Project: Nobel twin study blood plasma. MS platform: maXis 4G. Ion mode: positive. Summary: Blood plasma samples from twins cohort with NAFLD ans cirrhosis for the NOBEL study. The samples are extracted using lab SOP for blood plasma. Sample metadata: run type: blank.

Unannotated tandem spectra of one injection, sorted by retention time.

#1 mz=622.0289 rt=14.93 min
strong (>30%): 622.030
medium (5-30%): 393.970 540.006
weak (<5%): 227.925 232.919 245.935 269.939 272.937 274.936 287.945 289.942 290.936 292.928 311.948 329.965 331.953 351.956 373.965 415.982 475.999 477.987 558.017

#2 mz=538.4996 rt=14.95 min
strong (>30%): 454.929 500.995 509.999 519.005 519.506 538.493
medium (5-30%): 150.968 202.026 206.989 266.956 300.993 348.995 367.767 385.780 386.980 480.415 496.440 498.486 501.182 507.481 508.006 510.496

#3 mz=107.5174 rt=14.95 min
strong (>30%): 87.004 96.009
medium (5-30%): 77.999 81.938 82.997 86.007 88.932 95.013 99.948

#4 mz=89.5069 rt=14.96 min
strong (>30%): 87.004
medium (5-30%): 77.999 81.939 86.007
weak (<5%): 82.997 88.005

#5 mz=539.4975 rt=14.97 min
strong (>30%): 498.490 510.000 519.010
medium (5-30%): 96.014 218.863 248.892 358.338 367.831 416.981 434.782 480.804 482.300 486.250 489.496 498.994 500.993 501.166 501.500 507.499 514.129 519.507 526.988

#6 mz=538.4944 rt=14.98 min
strong (>30%): 480.474 498.492 507.499
medium (5-30%): 248.911 330.956 356.310 380.798 383.951 456.260 466.752 475.684 481.251 481.722 489.500 508.011 508.996 510.002 514.217 515.067 515.777 516.507 528.501

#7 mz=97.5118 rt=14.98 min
strong (>30%): 87.004 96.009
medium (5-30%): 77.999 81.937 86.008

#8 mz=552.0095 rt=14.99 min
strong (>30%): 526.993 538.500 539.004 539.502
medium (5-30%): 115.960 133.969 508.984 509.482 517.985 518.504 519.013 527.494 527.991 529.490 537.503 537.998 540.005
weak (<5%): 540.500

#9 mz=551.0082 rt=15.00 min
strong (>30%): 526.992 538.500
medium (5-30%): 115.960 133.970 508.983 517.986 527.495 527.994 529.495 537.503 539.000 539.499 540.001 540.498
weak (<5%): 518.498 525.991

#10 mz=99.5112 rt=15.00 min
strong (>30%): 77.998 87.004 96.009
medium (5-30%): 81.937 88.004 90.947
weak (<5%): 86.006 95.013 97.010

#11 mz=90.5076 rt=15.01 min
strong (>30%): 87.004
medium (5-30%): 77.999 79.017 82.994 88.003 88.930
weak (<5%): 81.937 86.007 88.951
